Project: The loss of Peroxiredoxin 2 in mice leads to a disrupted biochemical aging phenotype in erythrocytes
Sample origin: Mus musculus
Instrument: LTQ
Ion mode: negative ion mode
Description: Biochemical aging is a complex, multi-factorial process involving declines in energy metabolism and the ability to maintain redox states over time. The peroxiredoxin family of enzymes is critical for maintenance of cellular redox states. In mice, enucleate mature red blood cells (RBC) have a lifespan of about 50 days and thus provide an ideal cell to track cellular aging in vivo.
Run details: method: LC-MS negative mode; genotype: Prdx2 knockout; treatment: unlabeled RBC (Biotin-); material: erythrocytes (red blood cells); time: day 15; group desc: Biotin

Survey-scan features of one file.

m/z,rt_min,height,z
620.0,3.61,1.2e3,-
621.2,3.61,1.2e3,-
422.4,3.61,1.1e3,-
513.0,3.62,3.5e3,1
120.3,3.62,2.7e3,-
236.2,3.62,1.2e3,-
469.1,3.63,5.9e3,1
578.2,3.63,1.3e3,-
303.4,3.63,1.1e3,-
574.4,3.63,1.1e3,-
304.0,3.64,1.2e3,-
464.3,3.64,1.2e3,-
392.7,3.65,2.2e3,1
520.6,3.65,1.3e3,-
221.1,3.65,3.4e3,-
418.5,3.65,2.6e3,-
400.8,3.65,1.3e3,-
620.4,3.65,1.1e3,-
142.3,3.66,1.6e3,-
272.3,3.66,1.5e3,-
301.0,3.66,1.3e3,-
309.4,3.66,1.1e3,-
429.3,3.66,1.0e3,-
350.3,3.67,2.2e3,-
434.5,3.67,1.9e3,-
373.5,3.67,1.4e3,-
156.3,3.68,1.9e3,-
246.8,3.68,1.2e3,-
612.5,3.68,1.0e3,-
506.0,3.68,1.6e3,-
370.5,3.68,1.5e3,-
432.1,3.68,1.2e3,-
451.5,3.68,1.2e3,-
394.7,3.68,1.1e3,-
484.7,3.69,1.1e3,-
514.5,3.69,1.1e3,-
267.3,3.70,1.6e3,-
313.3,3.70,1.3e3,-
518.3,3.71,1.3e3,-
409.3,3.71,1.2e3,-
507.1,3.71,1.0e3,-
618.3,3.71,1.4e3,-
344.7,3.71,1.4e3,-
366.6,3.71,1.2e3,-
350.6,3.72,1.8e3,-
342.8,3.72,1.7e3,-
257.3,3.73,1.9e3,-
264.9,3.73,1.2e3,-
462.3,3.74,1.4e3,-
266.3,3.74,1.4e3,-
325.0,3.74,1.4e3,-
386.8,3.74,1.2e3,-
441.9,3.74,1.1e3,-
502.5,3.75,1.5e3,-
462.9,3.75,1.4e3,-
326.8,3.75,1.4e3,-
384.9,3.75,1.1e3,-
370.2,3.76,1.1e3,-
424.7,3.76,1.1e3,-
448.0,3.76,1.1e3,-
286.3,3.76,1.1e3,-
621.1,3.76,1.0e3,-
446.8,3.77,1.6e3,-
274.1,3.77,1.2e3,-
417.1,3.77,1.5e3,-
378.7,3.77,1.4e3,-
298.3,3.78,1.3e3,-
472.3,3.78,1.2e3,-
324.5,3.78,1.2e3,-
553.8,3.78,1.2e3,-
398.8,3.78,1.1e3,-
342.3,3.78,1.1e3,-
345.1,3.78,1.1e3,-
250.2,3.79,2.2e3,-
401.0,3.79,2.1e3,-
524.6,3.79,1.4e3,-
272.7,3.79,1.3e3,-
495.7,3.79,1.1e3,-
412.8,3.79,1.1e3,-
393.8,3.79,1.1e3,-
228.2,3.80,3.7e3,-
301.0,3.80,2.9e3,-
350.9,3.80,1.6e3,-
396.9,3.80,1.1e3,-
490.5,3.80,1.1e3,-
267.3,3.81,1.6e3,-
362.8,3.81,1.2e3,-
265.1,3.81,1.3e3,-
384.6,3.81,1.3e3,-
534.7,3.81,1.2e3,-
431.9,3.81,1.2e3,-
433.0,3.81,1.2e3,-
633.8,3.81,1.1e3,-
316.7,3.82,2.9e3,-
522.1,3.82,2.0e3,-
456.6,3.82,1.7e3,1
246.2,3.82,1.7e3,-
272.2,3.82,1.2e3,-
596.7,3.82,1.0e3,-
282.3,3.83,4.1e3,-
280.5,3.83,3.0e3,-
204.1,3.83,3.0e3,-
236.9,3.83,1.6e3,-
546.4,3.83,1.6e3,-
387.3,3.83,1.4e3,-
523.1,3.83,1.3e3,-
343.8,3.83,1.0e3,-
567.8,3.83,1.0e3,-
590.1,3.84,3.5e3,-
524.2,3.84,1.3e3,-
601.2,3.84,1.5e3,-
300.4,3.84,1.4e3,-
492.8,3.84,1.2e3,-
574.2,3.84,1.1e3,-
211.1,3.85,2.7e3,-
328.8,3.85,2.6e3,-
500.2,3.85,1.9e3,-
396.5,3.85,1.3e3,-
460.6,3.85,1.1e3,-
440.1,3.86,2.5e3,-
338.5,3.86,1.2e3,-
266.5,3.86,1.2e3,-
327.1,3.87,1.6e3,-
502.5,3.87,1.4e3,-
436.6,3.87,1.3e3,-
450.5,3.87,1.2e3,-
481.6,3.87,1.2e3,-
418.4,3.87,2.8e3,-
313.2,3.87,2.6e3,-
314.6,3.87,1.6e3,-
753.3,3.87,1.1e3,-
542.0,3.88,1.1e3,-
236.5,3.89,1.4e3,-
384.2,3.89,1.1e3,-
396.0,3.90,1.7e3,-
383.0,3.90,1.5e3,-
262.1,3.90,1.1e3,-
538.0,3.90,1.1e3,-
331.5,3.90,1.0e3,-
428.6,3.90,1.3e3,-
451.6,3.91,1.1e3,-
365.4,3.92,1.2e3,-
358.0,3.92,1.1e3,-
237.0,3.93,1.3e3,-
373.7,3.93,1.2e3,-
396.9,3.93,1.1e3,-
502.1,3.93,1.9e3,-
468.7,3.93,1.2e3,-
562.1,3.93,1.1e3,-
260.1,3.93,1.0e3,-
414.6,3.94,1.3e3,-
484.6,3.94,1.3e3,-
478.2,3.94,1.0e3,-
387.6,3.95,1.4e3,-
423.5,3.95,1.3e3,-
397.8,3.95,1.3e3,-
378.7,3.95,1.3e3,-
434.6,3.95,1.2e3,-
481.7,3.95,1.1e3,-
519.6,3.95,1.1e3,-
350.5,3.96,2.0e3,-
344.9,3.96,1.5e3,-
449.3,3.96,1.2e3,-
292.3,3.96,1.1e3,-
202.2,3.97,2.3e3,-
482.7,3.97,1.4e3,-
367.5,3.97,1.3e3,-
629.2,3.97,1.1e3,-
479.5,3.97,1.5e3,-
460.5,3.97,1.4e3,-
302.4,3.97,1.3e3,-
508.5,3.97,1.1e3,-
242.2,3.98,1.2e4,-
303.3,3.98,1.4e3,-
461.3,3.98,1.2e3,-
386.6,3.98,1.1e3,-
298.2,3.99,2.9e3,-
501.5,3.99,1.4e3,-
601.9,3.99,1.2e3,-
612.0,3.99,1.1e3,-
340.6,4.00,1.3e3,-
454.0,4.00,1.1e3,-
478.0,4.00,2.0e3,1
286.4,4.00,2.0e3,-
341.0,4.00,1.9e3,-
272.9,4.00,1.9e3,-
540.2,4.00,1.5e3,-
370.6,4.00,1.5e3,-
392.8,4.00,1.3e3,-
338.9,4.00,1.3e3,-
424.5,4.00,1.1e3,-
541.3,4.00,1.1e3,-
416.9,4.01,2.8e3,-
452.9,4.02,1.2e3,-
550.3,4.02,1.1e3,-
373.2,4.02,1.1e3,-
396.2,4.03,1.8e3,-
412.6,4.03,1.7e3,-
475.5,4.03,1.4e3,-
449.6,4.03,1.3e3,-
440.2,4.03,3.2e3,-
259.0,4.03,1.9e3,-
428.4,4.03,1.2e3,-
540.4,4.03,1.1e3,-
312.5,4.04,3.6e3,-
518.1,4.04,3.0e3,-
356.6,4.04,3.0e3,-
363.9,4.04,1.8e3,-
616.3,4.04,1.1e3,-
313.1,4.05,1.2e4,-
215.2,4.05,3.8e3,-
252.2,4.05,2.0e3,-
396.6,4.05,1.7e3,-
374.1,4.05,1.5e3,-
500.4,4.05,1.2e3,-
710.1,4.05,1.2e3,-
132.3,4.05,4.2e3,-
417.8,4.05,3.3e3,-
565.1,4.05,2.1e3,-
597.2,4.05,2.0e3,-
546.1,4.05,1.8e3,-
595.6,4.05,1.6e3,-
660.3,4.05,1.5e3,-
351.3,4.05,1.5e3,-
176.1,4.05,1.5e3,-
436.8,4.05,1.3e3,-
238.0,4.05,1.3e3,-
258.6,4.05,1.2e3,-
415.8,4.05,1.2e3,-
588.6,4.05,1.1e3,-
413.8,4.05,1.1e3,-
316.7,4.06,7.6e3,-
315.8,4.06,5.2e3,-
178.1,4.06,3.3e3,-
549.4,4.06,2.8e3,-
270.3,4.06,2.8e3,-
366.2,4.06,2.5e3,-
293.2,4.06,2.4e3,1
308.3,4.06,2.2e3,-
448.6,4.06,2.0e3,-
395.0,4.06,1.9e3,-
341.5,4.06,1.9e3,-
348.5,4.06,1.9e3,-
555.5,4.06,1.7e3,-
494.4,4.06,1.7e3,-
435.7,4.06,1.7e3,-
560.2,4.06,1.6e3,-
454.6,4.06,1.5e3,1
361.1,4.06,1.4e3,-
704.0,4.06,1.3e3,-
754.2,4.06,1.3e3,-
216.2,4.06,1.3e3,-
296.4,4.06,1.2e3,-
507.1,4.06,1.1e3,-
321.4,4.06,1.1e3,-
535.3,4.06,1.1e3,-
393.8,4.06,1.1e3,-
826.3,4.06,1.1e3,-
314.8,4.07,1.1e4,-
203.1,4.07,9.4e3,-
205.1,4.07,6.5e3,-
419.9,4.07,2.9e3,-
573.6,4.07,1.9e3,-
338.5,4.07,1.9e3,-
300.4,4.07,1.9e3,-
480.3,4.07,1.7e3,-
408.9,4.07,1.7e3,-
835.0,4.07,1.6e3,-
753.0,4.07,1.6e3,-
461.1,4.07,1.6e3,-
600.2,4.07,1.4e3,-
582.2,4.07,1.4e3,-
457.7,4.07,1.4e3,-
487.7,4.07,1.3e3,-
524.5,4.07,1.3e3,-
304.3,4.07,1.2e3,-
628.7,4.07,1.1e3,-
291.2,4.07,1.0e3,-
155.2,4.08,5.3e3,-
218.1,4.08,3.4e3,-
217.1,4.08,2.9e3,-
225.0,4.08,2.8e3,-
376.9,4.08,2.6e3,-
496.0,4.08,2.2e3,-
395.8,4.08,2.0e3,-
467.8,4.08,2.0e3,-
332.6,4.08,1.9e3,-
359.2,4.08,1.7e3,-
650.1,4.08,1.7e3,-
484.1,4.08,1.6e3,-
343.8,4.08,1.5e3,-
564.3,4.08,1.5e3,-
539.5,4.08,1.4e3,-
426.3,4.08,1.4e3,-
716.3,4.08,1.2e3,-
431.7,4.08,1.1e3,-
337.2,4.08,1.1e3,-
311.3,4.08,2.8e3,-
246.2,4.08,2.0e3,-
639.0,4.08,1.7e3,-
398.8,4.08,1.5e3,-
427.0,4.08,1.5e3,-
210.2,4.08,1.4e3,-
493.3,4.08,1.4e3,-
365.4,4.08,1.2e3,-
731.3,4.09,2.1e3,-
272.5,4.09,1.3e3,-
371.5,4.09,1.3e3,-
327.9,4.09,1.1e3,-
679.9,4.09,1.1e3,-
407.5,4.09,1.1e3,-
626.2,4.10,6.0e3,-
275.0,4.10,1.8e3,-
237.1,4.10,1.2e3,-
585.7,4.10,1.1e3,-
268.2,4.10,3.3e3,-
635.7,4.10,1.8e3,-
246.9,4.10,1.7e3,-
532.8,4.10,1.6e3,-
702.2,4.10,1.2e3,-
534.1,4.10,1.0e3,-
664.3,4.11,5.7e3,1
815.6,4.11,1.6e3,-
260.3,4.11,1.4e3,-
494.1,4.11,1.2e3,-
189.1,4.12,4.5e3,-
357.0,4.12,1.4e3,-
562.3,4.12,1.3e3,-
686.2,4.12,1.2e3,-
388.1,4.12,1.2e3,-
586.0,4.12,1.0e3,-
302.9,4.13,3.2e3,-
589.0,4.13,2.1e3,-
452.7,4.13,1.0e3,-
302.4,4.13,5.2e3,-
648.2,4.13,4.5e3,1
627.3,4.13,2.2e3,1
342.4,4.13,1.2e3,-
670.0,4.14,1.1e3,-
228.2,4.15,3.8e3,-
576.3,4.15,1.6e3,-
372.6,4.15,1.4e3,-
483.9,4.15,1.3e3,-
424.8,4.15,1.1e3,-
280.5,4.16,3.5e3,-
328.6,4.16,2.2e3,-
467.9,4.16,1.0e3,-
162.1,4.16,3.6e3,-
266.3,4.16,1.4e3,-
676.8,4.16,1.3e3,-
519.4,4.16,1.1e3,-
488.8,4.16,1.1e3,-
421.9,4.17,1.7e3,1
387.0,4.17,1.6e3,-
490.5,4.17,1.3e3,-
419.7,4.17,1.1e3,-
408.4,4.17,1.1e3,-
313.1,4.18,8.0e3,-
335.3,4.18,1.5e3,-
367.3,4.18,1.4e3,-
434.3,4.18,1.0e3,-
524.5,4.19,1.6e3,-
493.8,4.19,1.5e3,-
309.1,4.19,1.4e3,-
436.6,4.19,1.2e3,-
476.0,4.19,1.1e3,-
432.7,4.19,1.1e3,-
363.9,4.19,2.0e3,-
342.8,4.19,1.7e3,-
480.4,4.19,1.5e3,-
429.3,4.19,1.4e3,-
366.1,4.19,1.3e3,-
556.6,4.19,1.0e3,1
312.5,4.20,4.7e3,-
345.6,4.20,1.8e3,-
673.3,4.20,1.8e3,-
363.3,4.20,1.2e3,-
459.7,4.20,1.1e3,-
611.2,4.21,1.1e3,-
520.5,4.21,1.1e3,-
511.9,4.21,1.1e3,-
395.8,4.22,1.9e3,-
327.2,4.22,1.7e3,-
621.4,4.22,1.2e3,1
417.8,4.23,2.5e3,-
257.2,4.23,2.1e3,-
252.1,4.23,1.6e3,-
433.7,4.23,1.4e3,-
226.3,4.23,1.3e3,-
325.2,4.23,1.2e3,-
396.3,4.23,2.1e3,-
100.3,4.23,2.1e3,-
373.4,4.23,2.1e3,-
561.2,4.23,1.7e3,-
415.7,4.23,1.3e3,-
362.9,4.23,1.3e3,-
344.1,4.23,1.1e3,-
430.3,4.23,1.1e3,-
242.3,4.24,2.4e3,-
303.5,4.24,1.4e3,-
